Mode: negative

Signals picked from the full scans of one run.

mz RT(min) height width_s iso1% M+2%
136.893 16.12 4.3e1 14 - -
199.851 16.17 8.8e1 15 - -
112.984 16.19 7.1e1 5 - -
683.508 16.27 2.2e2 14 59 -
405.266 16.30 9.8e1 4 27 -
741.429 16.30 4.7e1 3 - -
572.432 16.39 2.8e2 15 43 -
234.821 16.40 4.6e1 30 - -
684.518 16.44 4.2e1 2 - -
495.314 16.45 1.9e2 5 - -
113.927 16.45 4.7e1 69 - -
523.344 16.52 7.3e1 4 - -
451.320 16.58 9.0e2 4 33 6
199.854 16.66 7.7e1 21 - -
572.431 16.69 4.2e1 9 - -
101.932 16.85 4.8e1 36 - -
805.625 16.87 6.2e1 21 77 -
451.321 16.89 1.0e2 18 - -
437.343 16.91 3.9e2 4 30 8
791.496 16.98 6.0e2 4 47 -
679.406 16.98 1.1e2 3 - -
719.440 16.99 1.4e2 3 46 -
745.491 16.99 5.9e1 4 - -
465.334 17.05 1.6e3 3 37 8
234.822 17.07 6.7e1 9 - -
218.826 17.07 5.3e1 4 - -
100.932 17.08 2.5e2 167 - -
479.320 17.08 2.1e2 4 28 -
144.923 17.08 5.4e1 17 - -
699.499 17.09 4.9e1 5 - -
697.519 17.10 7.2e1 5 - -
218.829 17.14 4.3e1 8 - -
481.334 17.15 3.4e2 6 39 -
200.858 17.15 1.3e2 105 - -
806.628 17.16 4.8e1 10 - -
113.927 17.17 5.5e1 79 - -
451.357 17.19 5.3e2 3 35 -
199.852 17.24 9.1e1 49 - -
234.825 17.24 6.1e1 6 - -
669.528 17.26 1.9e2 7 52 15
806.629 17.26 4.7e1 8 - -
199.856 17.27 6.3e1 5 - -
234.822 17.28 6.0e1 20 - -
218.828 17.29 4.4e1 10 - -
144.924 17.30 5.2e1 11 - -
699.497 17.38 4.2e1 12 - -
405.271 17.39 1.3e2 63 34 -
136.893 17.39 1.1e2 49 - -
697.520 17.39 7.2e1 3 49 -
199.855 17.41 7.1e1 10 - -
805.624 17.43 8.2e1 40 - -
467.327 17.44 6.1e1 9 33 -
101.933 17.45 5.7e1 49 - -
112.986 17.45 1.3e2 97 - -
218.829 17.46 4.7e1 6 - -
819.522 17.48 1.1e2 3 - -
820.540 17.49 7.0e1 4 - -
405.267 17.50 1.3e2 3 - -
667.513 17.50 4.9e1 7 - -
481.336 17.51 4.7e1 2 - -
199.853 17.53 7.5e1 8 - -
134.894 17.56 2.7e2 51 15 -
234.821 17.56 5.0e1 3 - -
465.350 17.58 7.7e1 3 - -
669.495 17.59 1.4e2 5 44 -
125.902 17.60 6.1e1 6 - -
114.937 17.61 8.0e1 6 - -
123.903 17.61 7.3e1 6 - -
214.833 17.61 5.0e1 3 - -
132.870 17.61 5.9e1 11 - -
405.271 17.62 1.7e2 19 26 -
144.925 17.62 5.5e1 22 15 -
134.866 17.64 6.0e1 4 - -
806.630 17.66 5.0e1 15 - -
451.341 17.66 4.8e1 5 - -
117.923 17.67 5.3e1 4 - -
805.630 17.71 8.5e1 5 - -
199.852 17.71 5.4e1 13 - -
719.467 17.71 5.1e1 5 - -
697.489 17.72 2.6e2 5 57 22
102.912 17.82 3.9e2 2 - -
148.900 17.82 2.4e2 2 - -
157.933 17.82 1.1e2 2 - -
180.863 17.83 5.8e2 2 - -
178.866 17.83 4.8e2 2 - -
136.872 17.83 4.3e2 2 - -
182.861 17.83 4.0e2 2 - -
138.870 17.83 3.2e2 2 - -
140.870 17.83 1.3e2 2 - -
145.933 17.83 1.2e2 2 - -
808.542 17.83 5.8e1 3 - -
168.837 17.83 3.6e2 2 - -
174.831 17.83 2.6e2 3 - -
176.831 17.83 9.6e1 2 - -
135.905 17.83 6.7e1 3 - -
172.832 17.84 2.8e2 4 - -
102.950 17.84 1.1e2 2 - -
146.939 17.84 8.6e1 3 - -
207.834 17.85 4.7e1 3 - -
116.928 17.86 1.6e2 6 - -
206.828 17.86 4.7e1 4 - -
179.845 17.86 4.5e1 3 - -
134.896 17.87 1.3e2 3 - -
269.741 17.87 8.8e1 3 - -
198.814 17.87 6.8e1 3 - -
161.849 17.87 6.4e1 4 - -
163.849 17.87 6.0e1 5 - -
201.804 17.88 2.7e2 4 - -
158.848 17.88 1.3e2 2 - -
267.745 17.88 8.7e1 3 - -
160.839 17.89 7.3e2 3 - -
162.837 17.89 6.6e2 3 - -
128.881 17.89 6.7e1 3 - -
143.869 17.89 6.9e1 3 - -
141.868 17.89 6.4e1 6 - -
127.872 17.90 1.1e2 7 - -
287.796 17.90 5.4e1 6 - -
178.838 17.90 4.2e1 3 - -
125.874 17.91 1.6e2 7 - -
126.883 17.91 9.6e1 8 - -
128.878 17.91 6.5e1 7 - -
207.836 17.91 5.4e1 8 - -
324.767 17.91 4.7e1 4 - -
136.911 17.93 7.2e1 9 - -
136.873 17.94 4.3e1 5 - -
180.901 17.94 7.8e1 11 - -
297.831 17.94 5.6e1 8 - -
253.839 17.94 5.2e1 10 - -
560.681 17.94 5.0e1 5 - -
297.825 17.95 6.7e1 5 - -
469.781 17.95 6.0e1 10 - -
218.870 17.96 6.5e1 15 - -
146.939 17.97 1.1e2 19 - -
541.711 17.97 5.8e1 3 - -
379.789 17.97 4.3e1 7 - -
102.949 17.98 1.6e2 22 - -
190.929 17.98 1.4e2 15 - -
716.641 17.98 4.4e1 3 - -
570.708 17.99 8.7e1 13 - -
424.791 18.00 4.4e1 4 - -
263.868 18.00 1.1e2 15 - -
173.872 18.01 8.2e1 16 - -
262.861 18.02 1.0e2 11 - -
570.716 18.02 7.5e1 4 - -
541.715 18.02 6.2e1 8 - -
352.854 18.02 6.0e1 12 - -
145.932 18.03 4.3e1 11 - -
217.864 18.04 8.2e1 19 - -
615.701 18.04 5.1e1 6 - -
307.856 18.05 1.1e2 13 - -
453.786 18.05 6.2e1 10 - -
137.010 18.07 6.3e1 60 - -
174.881 18.08 4.2e1 8 - -
262.861 18.22 5.1e1 3 - -
190.929 18.31 6.0e1 17 - -
137.007 18.49 4.5e1 5 - -
